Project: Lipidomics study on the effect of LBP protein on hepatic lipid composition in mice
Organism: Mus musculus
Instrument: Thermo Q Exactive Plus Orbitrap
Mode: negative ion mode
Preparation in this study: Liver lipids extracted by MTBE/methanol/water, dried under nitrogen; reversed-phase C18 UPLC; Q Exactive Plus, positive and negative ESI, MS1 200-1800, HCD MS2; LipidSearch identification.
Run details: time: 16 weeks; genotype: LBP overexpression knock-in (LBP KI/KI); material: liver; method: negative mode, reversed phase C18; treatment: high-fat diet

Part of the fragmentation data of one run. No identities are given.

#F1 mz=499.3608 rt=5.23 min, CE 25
strong (>30%): 125.0954 255.2314 294.8839 261.1319 187.0959 499.3608 243.1228
medium (5-30%): 227.8099 174.9544 226.9655

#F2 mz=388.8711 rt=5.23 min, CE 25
strong (>30%): 174.9541
medium (5-30%): 301.5492 146.9590 115.1269 98.2761 87.8280 87.4773

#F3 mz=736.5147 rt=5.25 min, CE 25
strong (>30%): 736.5150
weak (<5%): 228.9884 686.0145 343.1394

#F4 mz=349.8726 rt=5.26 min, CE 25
strong (>30%): 349.8722
medium (5-30%): 227.2745 126.9032 321.8694
weak (<5%): 265.1452 110.9469 264.0208

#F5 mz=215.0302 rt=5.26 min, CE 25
strong (>30%): 215.0079
weak (<5%): 214.9584 215.1261 215.0466 215.0560

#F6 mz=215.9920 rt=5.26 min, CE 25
strong (>30%): 215.9915
weak (<5%): 144.0072

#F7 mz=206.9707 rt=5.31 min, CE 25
strong (>30%): 162.9809 206.9708
medium (5-30%): 118.9911 161.0437

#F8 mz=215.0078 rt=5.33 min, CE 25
strong (>30%): 215.0077
weak (<5%): 215.0566 215.1257 215.0467

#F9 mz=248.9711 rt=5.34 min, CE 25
strong (>30%): 248.9711 112.9838
medium (5-30%): 180.9102

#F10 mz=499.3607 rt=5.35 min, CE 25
strong (>30%): 255.2309 125.0953 261.1324 294.8851 243.1214 187.0950 499.3642
medium (5-30%): 174.9539 231.8976 126.9026

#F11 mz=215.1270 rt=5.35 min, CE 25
strong (>30%): 215.0077
weak (<5%): 215.0565 215.1258 215.0468 214.9590

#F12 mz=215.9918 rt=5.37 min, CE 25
strong (>30%): 215.9917
weak (<5%): 144.0074

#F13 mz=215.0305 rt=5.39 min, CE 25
strong (>30%): 215.0079
weak (<5%): 215.0564 215.1262 215.0466 214.9585

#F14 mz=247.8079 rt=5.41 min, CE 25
strong (>30%): 247.8078
weak (<5%): 180.0306 131.8680 181.8974

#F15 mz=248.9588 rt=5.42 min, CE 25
strong (>30%): 112.9838 180.9104
medium (5-30%): 136.9081

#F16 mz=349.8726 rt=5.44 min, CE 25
strong (>30%): 349.8724
medium (5-30%): 126.9033 265.1448 321.8709
weak (<5%): 230.1207 164.1239 230.0985 110.9495 120.9329

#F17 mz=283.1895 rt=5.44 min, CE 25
strong (>30%): 283.1897
medium (5-30%): 265.1793 236.9281 231.6955 151.0246
weak (<5%): 275.2555 126.2445 77.1184

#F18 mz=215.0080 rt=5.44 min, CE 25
strong (>30%): 215.0079
weak (<5%): 215.0572 215.1262 215.0469 214.9595 214.9690

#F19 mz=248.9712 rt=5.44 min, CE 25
strong (>30%): 248.9713 112.9838
medium (5-30%): 180.9103

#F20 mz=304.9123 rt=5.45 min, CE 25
strong (>30%): 174.9542
medium (5-30%): 146.9593
weak (<5%): 304.9131

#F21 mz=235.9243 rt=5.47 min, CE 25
strong (>30%): 168.0259 103.9185
medium (5-30%): 190.9273 87.9237 146.9372 235.9243 151.0238

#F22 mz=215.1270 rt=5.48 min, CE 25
strong (>30%): 215.0079
weak (<5%): 215.0565 215.0470 215.1258 214.9586

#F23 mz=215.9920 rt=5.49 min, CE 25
strong (>30%): 215.9919
weak (<5%): 144.0072

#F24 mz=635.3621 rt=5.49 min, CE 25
strong (>30%): 126.9032
medium (5-30%): 294.8854

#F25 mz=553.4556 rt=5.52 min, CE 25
strong (>30%): 227.8322 170.1170 336.3270 227.8551 93.9423

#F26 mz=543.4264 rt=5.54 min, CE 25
strong (>30%): 497.2153 230.9208 92.9374 95.0020

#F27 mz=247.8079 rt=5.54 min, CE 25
strong (>30%): 247.8081
medium (5-30%): 227.9477
weak (<5%): 168.0582 239.0712 162.0178 194.7652 221.0095

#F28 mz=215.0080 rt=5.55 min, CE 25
strong (>30%): 215.0079
weak (<5%): 214.9583

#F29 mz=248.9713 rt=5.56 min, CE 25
strong (>30%): 248.9714 112.9838
medium (5-30%): 180.9103

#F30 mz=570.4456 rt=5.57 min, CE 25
strong (>30%): 401.6953 230.1613 158.1291 553.2322

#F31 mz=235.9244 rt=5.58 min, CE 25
strong (>30%): 168.0261 103.9184
medium (5-30%): 146.9375 123.9450 190.9271 87.9236 124.0058
weak (<5%): 191.9164 106.9421 176.5081

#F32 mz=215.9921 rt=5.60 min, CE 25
strong (>30%): 215.9914
weak (<5%): 144.0072 172.0024

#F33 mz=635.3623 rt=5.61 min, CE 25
strong (>30%): 126.9034 229.8326
medium (5-30%): 294.8825 446.1097 303.8912 266.0199 226.7703 307.9154

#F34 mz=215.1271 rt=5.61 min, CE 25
strong (>30%): 215.0079
weak (<5%): 214.9582 215.0468 215.0559 215.1263

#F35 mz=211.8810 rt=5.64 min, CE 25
strong (>30%): 126.9032
medium (5-30%): 211.8808

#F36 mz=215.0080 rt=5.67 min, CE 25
strong (>30%): 215.0079
weak (<5%): 214.9581 215.1271

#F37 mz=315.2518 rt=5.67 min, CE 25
strong (>30%): 315.2519
weak (<5%): 178.9461 287.2216 112.9838 178.8975 246.9450 134.9122 313.2359 165.1796

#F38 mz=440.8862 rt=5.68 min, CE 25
strong (>30%): 304.9121 174.9544
medium (5-30%): 158.9767 168.0535 271.2577 259.0103 104.1152

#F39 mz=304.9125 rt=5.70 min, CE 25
strong (>30%): 174.9543
medium (5-30%): 146.9594 158.9772 304.9112

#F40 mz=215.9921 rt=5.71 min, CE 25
strong (>30%): 215.9919
weak (<5%): 144.0072

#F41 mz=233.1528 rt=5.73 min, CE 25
strong (>30%): 233.1528 164.9239 159.0644
medium (5-30%): 97.0642 165.0387 136.9307 188.9412 100.9242 186.9447
weak (<5%): 189.0904

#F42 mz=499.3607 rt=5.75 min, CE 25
strong (>30%): 255.2312 125.0951 294.8857 261.1331 243.1214 499.3602 187.0950 174.9539
medium (5-30%): 226.9635 158.9763

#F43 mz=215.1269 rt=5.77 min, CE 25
strong (>30%): 215.0079
weak (<5%): 215.0569 215.1263 215.0471 214.9592

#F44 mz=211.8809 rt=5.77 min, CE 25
strong (>30%): 126.9032
medium (5-30%): 211.8807

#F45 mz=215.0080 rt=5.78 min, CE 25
strong (>30%): 215.0078
weak (<5%): 214.9586 215.1259

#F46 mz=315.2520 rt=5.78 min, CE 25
strong (>30%): 315.2517
weak (<5%): 112.9835 287.2198 246.9451 297.2392 246.8835 178.9559

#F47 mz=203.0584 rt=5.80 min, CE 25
strong (>30%): 161.0112 156.9974 135.0295
medium (5-30%): 160.8912 114.9374 184.9492 144.8985 146.9593 125.0590 132.1487

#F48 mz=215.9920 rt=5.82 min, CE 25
strong (>30%): 215.9914
weak (<5%): 144.0072

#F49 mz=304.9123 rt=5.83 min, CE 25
strong (>30%): 174.9541
medium (5-30%): 146.9594 158.9762
weak (<5%): 304.9118

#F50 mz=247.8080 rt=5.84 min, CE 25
strong (>30%): 247.8078
weak (<5%): 78.6796 231.7057 87.6627 104.2421 99.7776 242.4572

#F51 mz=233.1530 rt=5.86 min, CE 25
strong (>30%): 233.1529 164.9237 159.0645
medium (5-30%): 97.0640 165.0386 136.9305 188.9427 186.9446
weak (<5%): 176.9407 100.9242

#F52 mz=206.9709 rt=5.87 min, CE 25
strong (>30%): 162.9810 206.9710
medium (5-30%): 118.9913 161.0437
weak (<5%): 121.0280

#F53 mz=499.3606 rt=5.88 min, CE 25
strong (>30%): 125.0955 255.2315 261.1324 294.8849 243.1220 187.0957
medium (5-30%): 499.3593 158.9755 226.9646 174.9530

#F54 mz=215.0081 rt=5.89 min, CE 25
strong (>30%): 215.0079
weak (<5%): 215.1260 214.9582 215.0559

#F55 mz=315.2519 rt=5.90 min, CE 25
strong (>30%): 315.2516
weak (<5%): 287.2203 246.9422 246.8817 110.9427 178.9459 112.9834

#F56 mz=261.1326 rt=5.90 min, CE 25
strong (>30%): 187.0956 261.1334 125.0956
medium (5-30%): 126.9034 214.9245
weak (<5%): 117.0570 197.0945 216.8275

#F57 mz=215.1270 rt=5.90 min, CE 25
strong (>30%): 215.0079
weak (<5%): 215.0565 215.0469 214.9586 215.1266

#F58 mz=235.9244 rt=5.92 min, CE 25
strong (>30%): 168.0260 103.9186
medium (5-30%): 190.9268 123.9453 87.9235 146.9363 235.9248 144.9008
weak (<5%): 106.0973 107.6675

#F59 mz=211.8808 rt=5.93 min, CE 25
strong (>30%): 126.9032
medium (5-30%): 211.8808

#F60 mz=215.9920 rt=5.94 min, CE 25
strong (>30%): 215.9914
weak (<5%): 144.0072

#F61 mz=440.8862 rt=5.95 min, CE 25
strong (>30%): 304.9120 174.9542
medium (5-30%): 158.9767 110.9407 144.9032 117.0059

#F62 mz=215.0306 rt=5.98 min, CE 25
strong (>30%): 215.0079
weak (<5%): 215.0573 214.9691 215.0469 215.1262 214.9596

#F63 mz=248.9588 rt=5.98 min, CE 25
strong (>30%): 112.9839 180.9104

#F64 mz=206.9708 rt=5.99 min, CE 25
strong (>30%): 162.9810 206.9709
medium (5-30%): 118.9912 161.0437
weak (<5%): 121.0276

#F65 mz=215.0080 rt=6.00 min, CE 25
strong (>30%): 215.0079
weak (<5%): 215.0564 215.1260 215.0469 214.9582

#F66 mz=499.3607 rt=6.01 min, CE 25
strong (>30%): 255.2312 125.0954 499.3636 187.0963 261.1329 243.1219 294.8859
medium (5-30%): 158.9760 174.9543 461.6960

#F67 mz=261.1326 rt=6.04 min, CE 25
strong (>30%): 187.0956 261.1328 125.0954
medium (5-30%): 126.9035 214.9237
weak (<5%): 90.9314 169.0812

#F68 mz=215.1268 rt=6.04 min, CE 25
strong (>30%): 215.0079
weak (<5%): 215.0572 215.1253 215.0467 214.9594

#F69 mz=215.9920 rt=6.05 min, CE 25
strong (>30%): 215.9913
weak (<5%): 144.0071

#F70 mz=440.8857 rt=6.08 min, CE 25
strong (>30%): 304.9115 174.9541
medium (5-30%): 226.9880 158.9765 340.8547 87.9558 217.1226 143.0712 79.9857

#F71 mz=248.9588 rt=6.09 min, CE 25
strong (>30%): 112.9838 180.9104

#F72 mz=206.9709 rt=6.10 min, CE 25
strong (>30%): 162.9810 206.9708
medium (5-30%): 118.9913 161.0435

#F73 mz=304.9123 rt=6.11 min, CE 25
strong (>30%): 174.9542
medium (5-30%): 146.9593 158.9769

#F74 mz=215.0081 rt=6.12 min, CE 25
strong (>30%): 215.0079
weak (<5%): 214.9583 215.1259 215.0466 215.0561

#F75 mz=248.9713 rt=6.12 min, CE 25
strong (>30%): 248.9713 112.9838
medium (5-30%): 180.9106

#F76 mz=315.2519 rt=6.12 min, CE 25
strong (>30%): 315.2517
weak (<5%): 112.9838 246.9443 229.8341 178.9451 297.2413 287.2193 178.8961 246.8838 178.9562

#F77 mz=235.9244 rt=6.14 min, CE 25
strong (>30%): 168.0260 103.9183
medium (5-30%): 146.9369 227.3362 190.9263 87.9233 191.9169 123.9447 124.0059 235.9249

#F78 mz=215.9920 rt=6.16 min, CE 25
strong (>30%): 215.9914
weak (<5%): 144.0073

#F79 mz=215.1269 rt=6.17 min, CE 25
strong (>30%): 215.0079
weak (<5%): 215.1262 215.0564 215.0467 214.9585

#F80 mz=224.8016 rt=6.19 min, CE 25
strong (>30%): 224.8016
medium (5-30%): 126.9030
weak (<5%): 89.0225 157.0108 181.1218 110.9402 112.9838 197.8018 113.0901

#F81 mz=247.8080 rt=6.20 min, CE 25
strong (>30%): 247.8081
weak (<5%): 147.0502 233.8167 202.0003

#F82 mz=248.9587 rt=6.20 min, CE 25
strong (>30%): 112.9838
medium (5-30%): 180.9104

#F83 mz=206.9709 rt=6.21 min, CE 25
strong (>30%): 162.9810 206.9709
medium (5-30%): 118.9913 161.0438

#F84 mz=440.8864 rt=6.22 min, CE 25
strong (>30%): 304.9114 174.9544
medium (5-30%): 158.9770 231.1414 248.9710 342.9163 256.2082 269.8386 271.8715

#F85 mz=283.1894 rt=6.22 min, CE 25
strong (>30%): 283.1889
medium (5-30%): 265.1786 98.2814
weak (<5%): 197.2372 239.1989 139.2526 114.5329 83.9022 126.0121

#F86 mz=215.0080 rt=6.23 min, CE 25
strong (>30%): 215.0079
weak (<5%): 214.9591 215.0570 215.1252 215.0467

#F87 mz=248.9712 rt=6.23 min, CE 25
strong (>30%): 248.9714 112.9839
medium (5-30%): 180.9104

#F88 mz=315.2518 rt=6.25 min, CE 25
strong (>30%): 315.2517
medium (5-30%): 112.9835
weak (<5%): 246.9443 178.9565 287.2206 178.8960 170.9763 99.0191 97.1294 187.9725

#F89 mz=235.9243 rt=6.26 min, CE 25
strong (>30%): 168.0259 103.9185
medium (5-30%): 190.9276 123.9450 87.9238 146.9369 229.8344 191.9166 144.9064 92.4508

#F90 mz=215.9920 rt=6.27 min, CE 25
strong (>30%): 215.9918
weak (<5%): 144.0070

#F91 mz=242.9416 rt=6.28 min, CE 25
strong (>30%): 174.9542 146.9593

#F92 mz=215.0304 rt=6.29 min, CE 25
strong (>30%): 215.0079
weak (<5%): 215.0569 215.1258 215.0468 214.9593

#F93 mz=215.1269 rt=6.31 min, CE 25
strong (>30%): 215.0079
weak (<5%): 215.0566 215.1258 215.0470 214.9585

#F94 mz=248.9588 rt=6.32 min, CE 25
strong (>30%): 112.9838
medium (5-30%): 180.9104

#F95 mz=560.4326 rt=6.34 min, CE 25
strong (>30%): 560.4315
weak (<5%): 195.1920 233.8537 174.9537 221.2680 233.2762

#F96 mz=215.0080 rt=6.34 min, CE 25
strong (>30%): 215.0078
weak (<5%): 214.9582 215.1263

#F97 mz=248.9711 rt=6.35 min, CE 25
strong (>30%): 248.9714 112.9838
medium (5-30%): 180.9105

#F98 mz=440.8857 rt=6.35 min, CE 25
strong (>30%): 304.9117 174.9542
medium (5-30%): 158.9775 228.7458 147.9011 110.9323

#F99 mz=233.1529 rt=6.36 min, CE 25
strong (>30%): 233.1529 164.9241 159.0643
medium (5-30%): 97.0642 136.9305 165.0386 186.9456 188.9408
weak (<5%): 100.9242 176.9409

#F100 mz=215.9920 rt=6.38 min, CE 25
strong (>30%): 215.9917
weak (<5%): 144.0070 172.0027

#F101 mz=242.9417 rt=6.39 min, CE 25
strong (>30%): 174.9542 146.9593

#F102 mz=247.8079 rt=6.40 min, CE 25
strong (>30%): 247.8080
weak (<5%): 228.8031 104.8915

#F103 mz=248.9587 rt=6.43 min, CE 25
strong (>30%): 112.9838
medium (5-30%): 180.9105
weak (<5%): 136.9081

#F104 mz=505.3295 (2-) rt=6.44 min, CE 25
strong (>30%): 459.3235
medium (5-30%): 164.9256 300.9026 232.9144 174.9537 242.9405 230.7527
weak (<5%): 168.0546 110.9376

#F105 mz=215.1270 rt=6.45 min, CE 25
strong (>30%): 215.0079
weak (<5%): 214.9580 215.0468 215.1264 215.0560

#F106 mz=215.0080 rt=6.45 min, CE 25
strong (>30%): 215.0079
weak (<5%): 214.9581 215.1266 215.0557

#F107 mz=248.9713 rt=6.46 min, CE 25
strong (>30%): 248.9713 112.9838
medium (5-30%): 180.9104

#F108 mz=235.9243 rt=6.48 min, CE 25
strong (>30%): 168.0259 103.9182
medium (5-30%): 190.9266 123.9446 87.9236 104.9264 231.3634
weak (<5%): 165.7767 146.9368 79.4094

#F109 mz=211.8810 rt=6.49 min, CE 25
strong (>30%): 126.9032
medium (5-30%): 211.8808

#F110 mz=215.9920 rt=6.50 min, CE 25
strong (>30%): 215.9914
weak (<5%): 144.0072

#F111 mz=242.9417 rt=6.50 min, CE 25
strong (>30%): 174.9541
medium (5-30%): 146.9592

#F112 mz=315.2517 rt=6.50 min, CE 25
strong (>30%): 315.2516
weak (<5%): 112.9841 246.9422 178.9481 178.8957 294.8623 169.8852

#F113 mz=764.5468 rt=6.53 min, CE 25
strong (>30%): 764.5464
weak (<5%): 84.9493 229.8356 112.9837 356.1092 423.2711 603.7620 735.2851

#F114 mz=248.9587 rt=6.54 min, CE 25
strong (>30%): 112.9838
medium (5-30%): 180.9105

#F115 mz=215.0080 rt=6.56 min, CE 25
strong (>30%): 215.0079
weak (<5%): 214.9582 215.1267

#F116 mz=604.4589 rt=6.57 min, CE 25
strong (>30%): 604.4582
weak (<5%): 350.2358 477.7255 297.1237 210.0156 285.9347

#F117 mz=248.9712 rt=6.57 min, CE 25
strong (>30%): 248.9714 112.9839
medium (5-30%): 180.9107

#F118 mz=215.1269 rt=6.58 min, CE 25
strong (>30%): 215.0079
weak (<5%): 214.9585 215.0560 215.0468 215.1256
